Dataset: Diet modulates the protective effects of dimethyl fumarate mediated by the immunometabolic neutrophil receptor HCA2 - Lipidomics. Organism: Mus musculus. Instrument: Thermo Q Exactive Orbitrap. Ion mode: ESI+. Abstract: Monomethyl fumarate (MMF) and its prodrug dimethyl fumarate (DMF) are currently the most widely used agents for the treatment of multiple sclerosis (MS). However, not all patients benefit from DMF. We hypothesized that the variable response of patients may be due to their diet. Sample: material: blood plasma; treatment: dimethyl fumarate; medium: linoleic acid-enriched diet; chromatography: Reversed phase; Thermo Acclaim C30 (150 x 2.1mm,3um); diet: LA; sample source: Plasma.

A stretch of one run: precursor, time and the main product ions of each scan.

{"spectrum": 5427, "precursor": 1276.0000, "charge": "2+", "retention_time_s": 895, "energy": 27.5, "x": [776.5947,652.6021,835.6689,777.5980,653.6056,836.6716,778.6012,837.6772,654.6109,836.8284,507.2787,612.6136,198.0890], "h": [100,97,65,61,53,44,10,9,8,2,2,2,2]}

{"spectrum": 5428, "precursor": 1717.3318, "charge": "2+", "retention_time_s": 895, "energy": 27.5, "x": [776.5947,835.6681,652.6017,777.5984,836.6720,653.6052,1649.3961,507.2503,568.6530,727.4832,560.5453,565.5869,373.9482,532.3831,463.9727], "h": [100,91,74,49,45,36,4,4,3,3,3,3,2,2,2]}

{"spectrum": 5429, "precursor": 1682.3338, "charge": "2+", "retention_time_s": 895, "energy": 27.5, "x": [776.5945,835.6690,652.6023,836.6713,777.6010,653.6039,3346.1541,778.6017,837.6769,2124.3647,1500.0588,654.6135,410.1600,338.6233,470.9248,282.1984], "h": [100,94,91,42,41,33,6,6,5,5,5,4,4,4,3,3]}

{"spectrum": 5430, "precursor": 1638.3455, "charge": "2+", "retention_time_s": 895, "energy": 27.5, "x": [776.5938,835.6690,652.6014,777.5968,653.6051,836.6775,837.6752,812.6223,1138.5828,421.6542,590.9859,500.6877], "h": [100,86,84,67,54,37,14,10,10,8,8,7]}

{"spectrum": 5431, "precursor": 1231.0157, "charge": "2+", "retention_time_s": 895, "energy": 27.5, "x": [652.6005,776.5960,653.6051,184.0736,777.5997,835.6665,836.6755,812.6151,654.6089,1992.8862,872.8550,1700.7563,629.5541,1010.7893,361.0333], "h": [100,99,74,65,63,48,34,19,19,12,12,12,12,11,8]}

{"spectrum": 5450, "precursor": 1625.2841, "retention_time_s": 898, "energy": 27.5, "x": [652.6010,776.5950,146.9821,835.6636,653.6070,184.0735,626.5871,629.5498,750.5791,777.6002,812.6154,836.6783,751.5861,627.5917,753.5530,654.6101,628.5988,838.6398,809.6505,778.5978,607.5612,899.7437,1305.2235,532.3757,511.7193,542.4006,215.4643,198.0893], "h": [100,68,30,27,22,21,19,17,15,15,15,13,12,12,11,9,7,7,6,6,6,5,5,5,5,4,4,4]}

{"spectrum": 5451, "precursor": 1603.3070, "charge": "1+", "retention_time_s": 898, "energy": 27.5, "x": [184.0738,652.5971,185.0768,125.0000,776.5927,653.6038,186.0774,520.8049], "h": [100,4,4,3,3,2,2,2]}

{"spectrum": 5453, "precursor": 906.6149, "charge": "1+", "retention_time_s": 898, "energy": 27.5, "x": [146.9821,655.5630,86.0966,779.5612,838.6369,633.5833,91.9488,91.9551,368.6885,653.6002,343.7742,95.0856], "h": [100,62,38,33,27,24,11,8,5,5,4,4]}

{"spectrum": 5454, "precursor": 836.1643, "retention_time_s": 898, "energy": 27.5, "x": [652.6024,653.6070,86.0966,146.9822,776.5920,777.6056,91.9538,612.6075,630.6233,768.7142], "h": [100,34,32,29,29,8,5,3,2,2]}

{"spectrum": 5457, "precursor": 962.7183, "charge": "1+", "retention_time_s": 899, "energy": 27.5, "x": [603.5381,91.9539,219.1752,91.9476,653.6011,777.5928,893.5853,595.5676,483.1407,868.5620,142.9119,153.8766,67.0549], "h": [100,36,21,14,10,10,9,8,8,8,7,7,6]}

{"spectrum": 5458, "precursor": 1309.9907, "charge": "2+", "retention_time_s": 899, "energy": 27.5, "x": [776.5934,652.6024,835.6710,777.6003,836.6703,653.6041,974.0983,835.4353,914.2449,304.4810,478.8592,381.7096,467.9709,352.5184,185.0467,213.0208], "h": [100,83,70,25,23,13,9,9,8,7,7,7,6,6,6,5]}

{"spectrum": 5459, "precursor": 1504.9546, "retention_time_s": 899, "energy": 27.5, "x": [204.0870,264.2682,652.5950,186.0764,265.2735,653.6078,144.0656,776.6011,126.0555,777.5880,160.5588,950.7531,429.9031,215.1488,138.0553,315.5449,115.6407], "h": [100,47,34,34,33,31,31,31,29,24,21,21,20,20,20,20,18]}

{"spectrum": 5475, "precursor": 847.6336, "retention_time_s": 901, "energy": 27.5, "x": [146.9821,788.5616,91.9494,664.5701,86.0967,91.9546,85.1012,751.9479], "h": [100,80,77,74,60,51,32,29]}

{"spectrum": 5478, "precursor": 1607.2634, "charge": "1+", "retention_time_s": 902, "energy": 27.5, "x": [184.0739,652.6017,750.5837,1399.8765,974.5773,1379.2507,1279.3979,492.8101,305.0541,415.0034,246.6352,330.3132,246.6605,224.6136,146.9823,125.0002,164.5987,153.6652,136.7055], "h": [100,20,14,11,9,9,9,7,7,7,7,7,7,6,6,5,5,5,5]}

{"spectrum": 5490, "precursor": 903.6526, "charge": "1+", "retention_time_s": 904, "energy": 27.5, "x": [652.6021,776.5948,86.0967,835.6678,146.9821,184.0736,91.9521], "h": [100,59,21,13,12,7,5]}

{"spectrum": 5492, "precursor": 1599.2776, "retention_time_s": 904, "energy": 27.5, "x": [626.5852,750.5813,627.5887,751.5824,184.0739,752.5876,628.5925,809.6519,146.9824,753.5468,812.6252,629.5452,811.6679,810.6558,652.6068,198.0891,939.8200,340.4517,484.0748,293.5880,475.3482,210.2343,180.3970,246.9675,232.5774,121.1178], "h": [100,90,50,48,37,33,32,28,27,16,15,12,10,9,8,7,6,6,5,5,5,5,5,4,4,3]}

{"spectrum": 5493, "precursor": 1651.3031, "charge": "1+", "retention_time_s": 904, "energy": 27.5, "x": [652.6021,776.5956,653.6060,626.5903,777.5990,654.6071,835.6823,146.9817,750.5817,751.5922,627.5950,838.6376,655.5666,809.6497,779.5547,1039.0652,231.6150,136.5722,170.4090], "h": [100,82,36,34,27,27,26,26,21,19,18,17,16,14,13,12,8,7,5]}

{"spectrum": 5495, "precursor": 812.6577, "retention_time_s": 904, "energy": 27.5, "x": [146.9822,184.0739,86.0966,629.5406,607.5667,753.5564,469.2685,628.5945,95.0857,91.9484,71.0859,57.0703,627.5888,267.2682,97.1014,83.0856,81.0703,85.1014,91.9548], "h": [100,73,33,25,20,9,5,4,4,4,4,3,3,3,3,3,3,3,2]}

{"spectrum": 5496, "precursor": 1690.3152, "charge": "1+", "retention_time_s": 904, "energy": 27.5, "x": [750.5829,626.5875,776.5967,652.6044,809.6547,835.6663,1274.7802,1611.8722,605.5068,597.8062,523.0242,364.8291,184.0749,220.0651,153.7661,151.6042], "h": [100,91,66,65,47,41,22,20,19,17,16,13,13,13,12,10]}

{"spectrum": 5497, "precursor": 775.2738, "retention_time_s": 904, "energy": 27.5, "x": [184.0739,239.0956,185.0781,167.0564,299.0627,86.0970,91.9543,225.0437,240.0964,91.9482], "h": [100,7,5,4,4,3,3,3,3,3]}

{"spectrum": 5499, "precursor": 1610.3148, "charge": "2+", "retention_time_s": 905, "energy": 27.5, "x": [750.5835,809.6472,626.5829,751.5850,776.5967,810.6575,627.5930,652.5930,2939.3909,835.6735,1142.4606,469.6509,614.1726,523.4540,334.0638,256.8280], "h": [100,70,61,43,41,37,36,27,20,19,18,15,14,12,12,12]}

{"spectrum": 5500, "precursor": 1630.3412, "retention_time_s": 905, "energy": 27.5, "x": [184.0739,750.5814,626.5946,146.9818,185.0773,809.6671,652.6083,518.5467,627.5908,292.8430,670.1927,296.6393,341.9987,359.0365,261.7885,246.9071,185.7338,159.5767,155.6742,126.3449], "h": [100,17,11,10,9,8,7,7,7,7,7,6,6,5,5,5,5,4,4,3]}

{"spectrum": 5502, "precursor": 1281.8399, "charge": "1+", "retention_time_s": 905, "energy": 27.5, "x": [264.2690,91.9504,282.2802,670.0630,674.7853,223.8386,626.5856,942.3023,632.6403], "h": [100,48,17,10,10,9,8,8,8]}

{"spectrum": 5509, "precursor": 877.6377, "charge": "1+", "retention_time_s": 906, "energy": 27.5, "x": [626.5865,750.5800,86.0967,146.9822,809.6519,184.0735,586.5878,604.6012], "h": [100,67,26,18,15,8,2,2]}

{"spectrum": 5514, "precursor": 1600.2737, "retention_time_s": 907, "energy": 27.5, "x": [184.0739,627.5884,626.5834,750.5800,751.5801,146.9818,809.6522,628.5964,812.6193,753.5643,629.5535,810.6741,752.5745,630.5620,341.6753,198.0885,678.7328,125.0000,157.4203], "h": [100,26,24,20,19,12,8,6,6,5,5,5,5,5,4,3,3,3,2]}

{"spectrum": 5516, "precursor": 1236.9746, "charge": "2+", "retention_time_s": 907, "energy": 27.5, "x": [750.5814,626.5853,809.6519,751.5848,810.6575,627.5941,1550.7891,2448.0239,712.7009,569.0624,652.6038,592.8046,344.2270,190.1857], "h": [100,89,60,28,24,19,8,8,7,7,6,6,5,4]}

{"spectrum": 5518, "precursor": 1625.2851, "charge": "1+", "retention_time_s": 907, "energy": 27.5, "x": [750.5784,626.5870,751.5786,184.0737,146.9819,627.5914,652.6053,653.6061,776.5934,809.6465,779.5641,810.6542,839.6325,654.6135,813.6095,655.5673,656.5661,480.4703,575.6085,395.8107,254.9627,340.0561,189.5326,178.2061,113.3101,150.5602], "h": [100,97,83,69,61,59,43,27,26,24,21,20,16,16,16,15,14,12,12,10,10,10,8,8,7,7]}

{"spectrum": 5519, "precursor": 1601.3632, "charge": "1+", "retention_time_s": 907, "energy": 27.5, "x": [184.0738,626.5853,751.5890,627.5928,750.5806,146.9821,124.9997,185.0771,628.5942,847.8025,623.2863,477.6353,570.9582,219.7223], "h": [100,16,11,11,9,5,4,4,4,3,3,3,3,2]}

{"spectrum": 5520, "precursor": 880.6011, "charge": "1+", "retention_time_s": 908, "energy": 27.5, "x": [146.9821,629.5467,753.5421,812.6139,184.0737,607.5687,86.0968,91.9512,252.7347,467.9964,668.2862,266.9530,363.3786], "h": [100,49,34,32,30,29,25,22,6,6,6,6,6]}

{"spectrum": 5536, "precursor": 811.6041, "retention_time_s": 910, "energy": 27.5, "x": [628.5939,264.2693,184.0739,265.2728,146.9822,752.5855,86.0966,627.5912,626.5878,282.2804,87.1000,252.2689,283.2832,751.5785,185.0779,147.9853,253.2729,588.5956,91.9542,613.6053,264.2408,631.6216,91.9482], "h": [100,74,48,47,45,42,34,28,10,9,8,8,6,5,4,4,4,3,3,3,3,3,3]}

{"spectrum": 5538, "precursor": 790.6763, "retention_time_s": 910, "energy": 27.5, "x": [184.0740,185.0774,86.0966,186.0783], "h": [100,4,4,3]}

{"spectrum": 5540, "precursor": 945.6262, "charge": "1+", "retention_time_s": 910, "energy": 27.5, "x": [626.5861,750.5793,91.9513,86.0968,809.6473,146.9821,395.7797,392.4703,255.1121,294.8815,83.0360,75.8898], "h": [100,67,46,26,14,12,7,6,6,5,5,5]}

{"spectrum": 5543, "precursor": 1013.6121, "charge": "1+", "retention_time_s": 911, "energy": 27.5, "x": [626.5870,750.5759,809.6478,86.0971,91.9539,654.5537,91.9478,653.5505,761.3801,755.9230,309.2802,115.1146,406.0502], "h": [100,95,40,33,29,19,17,14,12,11,10,9,9]}

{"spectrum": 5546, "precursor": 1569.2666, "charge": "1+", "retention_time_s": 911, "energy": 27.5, "x": [184.0737,1168.9836,750.5845,514.0662,933.7985,508.9949,338.1846,257.1965,207.7192,157.9141,148.7560,125.8384], "h": [100,14,14,13,13,11,10,8,7,7,7,7]}

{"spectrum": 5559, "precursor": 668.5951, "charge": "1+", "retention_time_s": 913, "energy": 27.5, "x": [668.5975,91.9500,196.1129,332.3040], "h": [100,5,2,1]}

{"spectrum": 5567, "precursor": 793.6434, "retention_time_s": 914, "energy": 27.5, "x": [264.2694,265.2726,252.2692,282.2798,253.2729,283.2831,615.6285,184.0737,613.6096], "h": [100,60,11,10,6,6,3,3,2]}

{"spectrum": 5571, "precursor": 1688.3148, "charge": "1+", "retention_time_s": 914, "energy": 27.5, "x": [750.5772,626.5910,809.6588,627.5938,810.6628,1666.5726,946.6339,648.5946,571.5588,669.9117,255.9460,245.5275,181.4814,213.7487,147.7279,126.5569,125.3087,125.9993,138.7400,120.0735], "h": [100,66,40,30,26,24,22,21,20,18,16,14,13,13,12,10,10,10,10,9]}

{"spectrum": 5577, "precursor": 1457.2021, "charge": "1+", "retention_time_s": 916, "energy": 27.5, "x": [626.5848,750.5787,498.5378,1184.2542,810.6448,187.8191,341.2567,129.0164], "h": [100,70,38,38,35,32,32,29]}

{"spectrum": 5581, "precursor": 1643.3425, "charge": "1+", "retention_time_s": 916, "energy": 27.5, "x": [832.6655,833.6684], "h": [100,75]}

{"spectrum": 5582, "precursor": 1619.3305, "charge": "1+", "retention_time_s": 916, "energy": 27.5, "x": [626.5861,750.5789,627.5923,751.5837,264.2693,809.6541,810.6604,146.9817,1353.6552,718.5611,771.1633,376.3332,493.2470,427.3842,303.4962,217.0419,112.2971,156.2972], "h": [100,71,65,58,27,22,20,16,6,4,4,4,4,3,3,3,3,3]}

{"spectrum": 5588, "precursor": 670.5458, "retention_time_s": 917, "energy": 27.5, "x": [91.9498,60.0448,282.2805,652.6234,575.1360,356.0692,455.1545,655.7324,86.0420,60.9534,52.0629], "h": [100,51,46,35,30,30,29,23,23,21,18]}

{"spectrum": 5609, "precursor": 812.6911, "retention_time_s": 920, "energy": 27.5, "x": [184.0739,146.9823,86.0965,264.2688,629.5399,265.2733,607.5689,91.9545,91.9480,185.0772,628.5916,753.5546], "h": [100,28,10,8,5,5,5,4,4,2,2,2]}

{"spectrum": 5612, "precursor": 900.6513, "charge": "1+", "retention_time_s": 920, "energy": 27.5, "x": [832.6657,91.9536,91.9487,706.1246,546.2595,424.1692,166.0400,696.2381,752.4162,141.8784,443.4554], "h": [100,27,21,18,17,16,16,16,15,15,15]}

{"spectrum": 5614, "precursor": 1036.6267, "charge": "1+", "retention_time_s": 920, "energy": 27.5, "x": [832.6652,91.9531,684.1102,85.4232,435.5973,153.3635], "h": [100,42,16,15,15,14]}

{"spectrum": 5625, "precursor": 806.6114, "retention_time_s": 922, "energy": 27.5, "x": [184.0738,387.2906,91.9531,420.3257], "h": [100,86,48,23]}

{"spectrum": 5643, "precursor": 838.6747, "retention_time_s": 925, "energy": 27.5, "x": [146.9822,838.6766,86.0967,655.5685,184.0735,633.5813,91.9524,779.5724,109.1018,824.5941,766.5477,95.0859,360.6596,188.0101,482.7574], "h": [100,58,34,34,22,21,8,7,3,3,2,2,2,2,2]}

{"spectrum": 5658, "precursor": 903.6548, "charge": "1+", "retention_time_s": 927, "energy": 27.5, "x": [652.6024,776.5964,86.0968,835.6699,146.9822,184.0740,91.9492,91.9550,527.0512,635.8907,176.9711,213.0379,782.3747,163.9092,68.9349], "h": [100,54,24,16,14,8,6,5,3,3,3,3,3,3,2]}

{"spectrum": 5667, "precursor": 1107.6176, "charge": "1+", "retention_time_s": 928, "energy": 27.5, "x": [652.6009,776.5830,835.6611,893.0758,406.1570,276.8390,105.1089,657.1721,837.2258,804.3762,406.8138,779.4003,99.0952,146.9828], "h": [100,83,56,25,22,21,21,21,21,21,20,20,19,19]}

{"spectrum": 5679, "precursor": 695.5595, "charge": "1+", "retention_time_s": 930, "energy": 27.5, "x": [695.5588,91.9534,350.3678,381.0854,89.9297,114.9435,396.4820,365.1658,115.9661], "h": [100,19,7,6,6,6,6,6,5]}

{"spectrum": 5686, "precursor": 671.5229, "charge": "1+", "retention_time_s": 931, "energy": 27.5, "x": [671.5241,91.9531,567.4363,459.2907,98.0342,108.8905], "h": [100,54,28,22,22,16]}

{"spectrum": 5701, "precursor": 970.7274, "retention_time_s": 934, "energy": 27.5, "x": [361.2748,91.9543,91.9489,148.2885,164.7451,118.2053,87.5037,102.7559,75.4155,74.1686], "h": [100,76,65,34,33,33,33,32,31,30]}
